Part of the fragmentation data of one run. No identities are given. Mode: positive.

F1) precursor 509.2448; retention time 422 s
strong (>30%): 509.2485
medium (5-30%): 253.1842 271.1963 289.2078 315.2225 359.2505 385.2695 429.2873 447.2937 507.4969
weak (<5%): 189.0419 204.9981 269.1731 269.2487 272.2060 287.1872 297.2029 307.2198 341.2312 403.2683 404.2736 430.2993 431.2939 439.2325 442.0081 448.3006 450.2789 466.0371

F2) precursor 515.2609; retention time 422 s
strong (>30%): 515.2625
medium (5-30%): 435.3690
weak (<5%): 89.0576 111.1162 189.0353 244.8851 255.2261 256.2420 269.2506 287.1974 309.2952 320.2096 338.2114 339.2271 365.1549 395.3092 398.2843 411.3090 435.4434 436.3177 436.3668 437.3745 446.8580 469.3060 481.8130 506.7631 513.2481 513.3529

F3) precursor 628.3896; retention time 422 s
strong (>30%): 255.2317 628.3896
medium (5-30%): 89.0592 269.2454 270.2518 283.2651 333.1993 625.3787 625.9014 626.3958
weak (<5%): 95.0719 127.1085 131.0658 133.0843 147.1022 160.0952 257.2345 261.1101 269.1793 290.1742 299.2527 403.2214 480.2301 515.2654 524.4899 567.2010 568.1992 617.3979

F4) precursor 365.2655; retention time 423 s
strong (>30%): 210.0686 228.2009 252.1819 302.1588 319.1597 347.2190
medium (5-30%): 220.2665

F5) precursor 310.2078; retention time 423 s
strong (>30%): 310.2084
medium (5-30%): 238.1496 274.1811 291.1446
weak (<5%): 139.0532 165.0371 172.0941 173.1023 201.0829 201.1604 202.1256 209.1262 223.1319 231.1582 235.0999 237.1439 245.0963 259.1299 274.8469 275.1188 275.1818 286.7263 289.2109 305.1610

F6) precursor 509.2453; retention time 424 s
strong (>30%): 509.2447
medium (5-30%): 269.1845 271.1946 289.2048 310.2044 315.2216 403.2705 429.2938 447.2985
weak (<5%): 167.0204 167.0803 207.0538 233.0738 253.1825 283.0845 287.1892 290.2073 297.2050 311.2099 341.2324 359.2443 360.2427 377.2557 385.2617 404.2655 430.2886 431.2802 448.2964

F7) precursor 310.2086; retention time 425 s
strong (>30%): 274.1805 310.2118
medium (5-30%): 112.9881 153.1316 238.1515 295.1576
weak (<5%): 202.1200 219.1021 229.1436 236.8960 257.1046 259.1145 277.1174 291.1622 299.8995

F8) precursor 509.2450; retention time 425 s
strong (>30%): 310.2103 509.2439
medium (5-30%): 108.0845 109.0785 149.0286 206.0742 238.1534 253.1817 269.1818 274.1805 289.2002 310.7134 311.2113 315.2156 318.1078 341.2328 357.1898 360.2640 403.2703 403.3044 405.2677 429.2857 430.2862 448.3486
weak (<5%): 201.0637 253.1142 450.3701 507.5052

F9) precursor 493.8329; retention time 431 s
strong (>30%): 255.2317
medium (5-30%): 103.0792 177.1106 211.2055 256.2347 493.8326

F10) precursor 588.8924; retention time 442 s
strong (>30%): 283.2595
medium (5-30%): 87.0433 95.0841 177.1098 218.0983 229.1043 229.1593 240.1129 261.1254 284.2669 287.0870 337.9109 342.6523 348.1750 371.2166 390.8670 429.2335 450.2762 450.3131 451.2561 457.2750 485.3111 551.3148 555.2045 568.4869 580.3811 585.3868 588.8845

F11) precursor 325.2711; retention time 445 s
strong (>30%): 325.2683
medium (5-30%): 101.0615 101.1305 189.0018 237.2189 307.1962
weak (<5%): 192.8757 195.0295 237.1071 261.8969 323.2538

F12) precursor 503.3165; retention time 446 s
strong (>30%): 283.2644 503.3218
medium (5-30%): 89.0569 134.0860 181.0497 207.0559 225.1458 234.9017 245.0226 270.2520 303.0117 318.9326 333.1951 367.2776 371.3193 415.3492 467.1224 471.3212 492.3428 500.3073 500.3840 501.3353 501.3747
weak (<5%): 247.2147 413.2704 498.4643

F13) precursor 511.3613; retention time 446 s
strong (>30%): 511.3587
medium (5-30%): 292.0040 509.3411
weak (<5%): 141.0900 211.0925 222.1192 229.2078 249.0035 257.1563 268.9808 269.2534 283.2698 285.0273 300.3530 310.8416 355.0641 399.1316 439.2818 449.3408 450.2663 466.8141 489.2862 490.5023 498.6809 500.2509 507.9811 509.3059 509.3820

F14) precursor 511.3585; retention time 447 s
strong (>30%): 511.3597
medium (5-30%): 193.1205 240.9158 243.1526 252.0661 284.2715 311.3029 323.2285 334.7804 369.2836 372.2544 408.2377 411.2892 415.2958 452.2787 468.1147 509.3208
weak (<5%): 264.2377 282.2728 309.2771 363.1796 385.2659 450.2556 455.3306 481.8273 507.6570

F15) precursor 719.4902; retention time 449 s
strong (>30%): 719.4890
weak (<5%): 103.0725 117.0923 133.0841 183.0784 217.1282 229.1023 239.1533 250.1490 255.1027 269.2448 339.2582 365.1329 371.2410 376.2070 432.3023 435.2288 437.2761 547.4028 623.3203 657.4761 674.1430 698.5238 715.5110 715.9536 716.4600 716.9736 717.4912

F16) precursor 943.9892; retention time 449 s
strong (>30%): 941.6149 943.9910
medium (5-30%): 285.0133 297.1883 309.2732 405.2769 450.2541 450.2831 479.2469 487.2586 553.0511 565.1666 566.4263 599.4057 634.3438 645.0197 675.5088 798.6426 838.3934 851.9512 865.4426 878.5469 899.4647 900.5728 933.5737 940.6217 942.0673 942.3547

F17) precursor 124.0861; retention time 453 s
strong (>30%): 124.0864
medium (5-30%): 123.0452 123.0930 124.0600

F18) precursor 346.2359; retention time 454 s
strong (>30%): 310.2072 346.2373
medium (5-30%): 117.0944 147.0310 159.0060 163.9046 174.0939 182.0998 209.1205 221.0677 233.1137 236.0827 238.1509 269.2453 273.8814 286.1441 291.1452 301.2061 305.1546
weak (<5%): 233.0671 239.9789 253.2586 270.2484 273.1422 331.2060

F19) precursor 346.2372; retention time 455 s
strong (>30%): 346.2361
medium (5-30%): 117.0917 182.1070 193.1226 201.0856 209.1249 217.1995 229.1441 237.1045 237.1379 238.1322 238.1654 239.1087 259.1145 265.1728 269.2500 271.2579 273.1686 291.1418 301.2038 301.7085 305.2434 310.2054 310.7044
weak (<5%): 165.0509 171.1310

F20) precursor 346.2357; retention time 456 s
strong (>30%): 269.2457 346.2361
medium (5-30%): 93.0732 95.0867 117.0911 174.9663 201.1153 219.0927 222.9268 229.1468 237.1439 238.1530 265.1657 270.2510 291.1538 295.1510 301.7102 310.2068 310.7069 311.2181 312.2080 331.1864
weak (<5%): 274.1768 277.1275 307.1047 343.1791

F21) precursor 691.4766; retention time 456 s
strong (>30%): 691.4736
medium (5-30%): 367.2817 689.4695
weak (<5%): 164.1557 171.1149 223.0907 239.0940 262.1233 294.9924 301.2051 311.3017 355.7191 361.2703 364.2390 368.2924 411.2121 413.2555 419.2247 427.1241 453.1174 525.2866 584.3809 584.8922 585.2786 607.8961 629.4358 689.2720 689.9672

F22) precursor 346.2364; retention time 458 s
strong (>30%): 269.2473 310.2098 346.2376
medium (5-30%): 117.0925 173.1058 186.0472 201.1188 209.1324 236.0886 244.1539 245.1575 247.1039 265.1708 270.2475 274.1849 277.1500 291.1556 310.7129
weak (<5%): 169.0544 219.0876 241.2391 249.1936 255.1269 275.1196 295.1383 305.2406 312.6969 331.1839

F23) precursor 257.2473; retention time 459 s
strong (>30%): 85.1033 97.0628 101.0581 103.0763 118.0976 135.1164 163.1468 207.9876 210.9184 233.2128

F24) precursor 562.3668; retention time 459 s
strong (>30%): 562.3672
medium (5-30%): 115.9601 125.1298 133.0857 222.9052 224.9094 261.1751 273.1451 283.2598 365.2744 386.2610 399.2585 400.8346 439.2542 450.2688 559.4158 559.8955 560.1277 560.3113 560.7934
weak (<5%): 139.1107 240.1589 247.0334 284.2575 340.8794 439.7558 555.4718 560.4390

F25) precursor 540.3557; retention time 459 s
strong (>30%): 540.3575
medium (5-30%): 133.0853 282.2759 297.2812 525.2929 537.8695
weak (<5%): 85.0997 89.0635 144.0842 189.0464 191.1065 194.1219 273.0486 289.1609 295.9420 303.0173 307.1733 333.1881 372.1124 417.2421 417.7412 463.2371 481.2708 531.2930 537.0085 537.3507 538.3417 538.7583

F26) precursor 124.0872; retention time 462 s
strong (>30%): 124.0865
medium (5-30%): 123.0969 123.9677
weak (<5%): 124.2011

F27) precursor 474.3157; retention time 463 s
strong (>30%): 474.3158
medium (5-30%): 99.1173 133.0841
weak (<5%): 85.1022 89.0569 127.1454 141.1633 169.2013 177.0362 177.1114 185.0863 195.1188 199.1202 276.1508 283.2568 298.6757 301.6771 324.7842 326.9872 351.2150 393.3051 401.1349 463.8336 471.3034 471.3380 472.3152

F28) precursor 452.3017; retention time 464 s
strong (>30%): 452.3011
medium (5-30%): 133.0860 329.1865 437.2381 449.7903 450.2501
weak (<5%): 89.0602 169.1903 177.1168 189.1667 208.0212 225.2563 254.1340 321.2013 322.8639 329.6888 371.2273 375.3169 380.2623 393.2976 405.2823 411.1349 441.8125 449.3134

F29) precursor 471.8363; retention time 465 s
strong (>30%): 144.0786 173.1024 215.1260 273.2179 351.2010 351.6959 381.2753
medium (5-30%): 133.0865 141.1533 167.9839 179.1752 184.8914 191.1825 225.2556 286.2218 289.1611 303.9802 307.1299 309.2673 339.2278 340.2853 365.1498 391.1916 409.3463 413.3269 419.2412 437.2363 469.3442

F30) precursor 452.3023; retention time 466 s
strong (>30%): 313.2054 450.2450 452.3066
medium (5-30%): 86.1033 176.1237 195.1245 203.1835 235.2054 314.2100 322.8528 337.2654 367.2745 393.3021 398.2033 407.8906 411.1833 434.3642 450.2705

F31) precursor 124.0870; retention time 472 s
strong (>30%): 124.0859
medium (5-30%): 124.0383 124.1168
weak (<5%): 123.0645

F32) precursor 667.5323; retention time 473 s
strong (>30%): 145.1222 217.1814 289.2367 311.2942 361.2950 667.5309
medium (5-30%): 103.0751 143.1061 145.0771 163.1336 199.1688 210.0536 218.1784 219.1909 234.1793 235.1915 290.2433 307.1650 307.2440 308.2609 312.3027 332.7897 360.2834 379.3062 433.3484 434.3565 523.4252
weak (<5%): 233.1749

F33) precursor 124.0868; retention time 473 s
strong (>30%): 124.0859
medium (5-30%): 123.0940 123.9665 124.0404
weak (<5%): 124.1188

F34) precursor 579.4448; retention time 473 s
strong (>30%): 311.2950
medium (5-30%): 145.0879 189.1122 312.2992 429.3619 576.4521 579.4506
weak (<5%): 577.1376

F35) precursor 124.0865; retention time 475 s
strong (>30%): 124.0862
medium (5-30%): 123.0907
weak (<5%): 123.5639 124.1823 124.2943 124.3429

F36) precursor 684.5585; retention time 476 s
strong (>30%): 145.1225 217.1819 667.5410 684.5610
medium (5-30%): 90.0616 97.1005 127.1132 146.1240 218.1826 235.1927 289.2398 290.2403 307.2491 361.2959 362.2931 433.3558 434.3565 668.5403 669.5456
weak (<5%): 103.0732 199.1701 311.2916 339.0545 363.3092 407.3085 505.4092 553.0072 682.9686

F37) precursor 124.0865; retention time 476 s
strong (>30%): 124.0872
medium (5-30%): 107.0638

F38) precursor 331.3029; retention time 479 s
strong (>30%): 313.2955 331.3034
medium (5-30%): 95.0151 113.0385 117.0771 147.0811 162.9025 182.9921 214.1757 219.1861 248.8489 256.8443 262.9501 312.2922 313.2121 314.8068
weak (<5%): 183.1144

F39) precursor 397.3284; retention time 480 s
strong (>30%): 149.0213 397.3304
medium (5-30%): 101.0600 163.1504 222.0887 233.0807 240.1036 251.0975 259.1708 263.2504 321.2747 351.1790 373.2123 373.4602 395.2765 395.3131

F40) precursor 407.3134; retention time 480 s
strong (>30%): 407.3136
medium (5-30%): 140.0399 172.9992

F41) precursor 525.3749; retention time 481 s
strong (>30%): 525.3780
medium (5-30%): 141.0938 233.8927 311.2828
weak (<5%): 246.9082 328.6673 416.8223 467.2370 506.4088 522.5905 523.2706 523.3926

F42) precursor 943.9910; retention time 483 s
strong (>30%): 943.9941
medium (5-30%): 221.1446 325.9833 487.3242 644.7855 699.1055 747.5598 774.4617
weak (<5%): 178.1623 342.8674 420.7065 505.3427 800.5263 815.5240 864.5530 903.4451 939.5239 942.1886

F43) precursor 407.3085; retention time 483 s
strong (>30%): 407.3103
medium (5-30%): 135.9711 140.0349 172.9964 267.0577 269.1272 328.8855 352.1545 369.3041 405.3266
weak (<5%): 402.1461

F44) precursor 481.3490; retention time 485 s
strong (>30%): 481.3506
medium (5-30%): 209.8743 273.7780 325.1161 398.3213 399.2920 423.7424 466.3686
weak (<5%): 397.3044

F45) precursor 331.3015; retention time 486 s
strong (>30%): 331.3036
medium (5-30%): 117.0708 149.0550 211.2404 255.2424 256.8895 257.2429 258.2640 273.7666 275.2552 293.8523 311.2915 312.2985 313.2885 326.8999

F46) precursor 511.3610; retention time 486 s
strong (>30%): 511.3596
medium (5-30%): 137.1290 193.9827 247.9404 315.1519 348.1330 398.7602 408.2915 468.1163 491.3828 492.4142 508.3588 508.4350 508.5789 509.3482 509.4159
weak (<5%): 508.3990

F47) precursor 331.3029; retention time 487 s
strong (>30%): 331.3021
medium (5-30%): 117.0725 162.8994 203.1762 257.2454 258.2484 308.9383 313.2877 329.1551 329.1905
weak (<5%): 149.0581

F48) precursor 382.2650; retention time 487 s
strong (>30%): 95.0831 193.1083 310.3332 327.1793 337.2315 346.2346 349.1780 382.2679
medium (5-30%): 157.9895 201.0758 377.1354

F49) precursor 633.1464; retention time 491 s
strong (>30%): 371.1022 633.1530
medium (5-30%): 145.0396 162.0630 173.1438 198.8753 223.0742 225.0496 269.0120 278.8223 282.8940 283.0547 284.2627 287.2073 329.2331 347.1403 376.0873 427.3716 465.0941 487.2057 519.7141 553.3290 609.2081 618.9250 629.4698 630.1604 631.1326 631.4766

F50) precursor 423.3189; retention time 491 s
strong (>30%): 187.0279 377.2286 421.3283
medium (5-30%): 121.0993 158.9905 171.0016 177.0115 184.8971 191.0225 243.0500 247.0378 250.0363 251.8593 311.1327 312.1502 315.1400 395.2052 395.2485 397.2309 400.1397 400.2299 421.2007

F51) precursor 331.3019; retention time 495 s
strong (>30%): 329.1935 331.3015
medium (5-30%): 95.0174 97.1029 129.0723 145.1030 147.0837 148.0837 218.8639 253.8330 255.8989 260.8763 272.1221 313.2982 314.3040 329.2209

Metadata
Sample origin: Homo sapiens
Acquired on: maXis
Run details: method: C18 reverse phase, ESI positive, maXis; extract: ethanol-water 1:1; clinical group: healthy; material: facial skin swab
Project: Shiseido skin samples
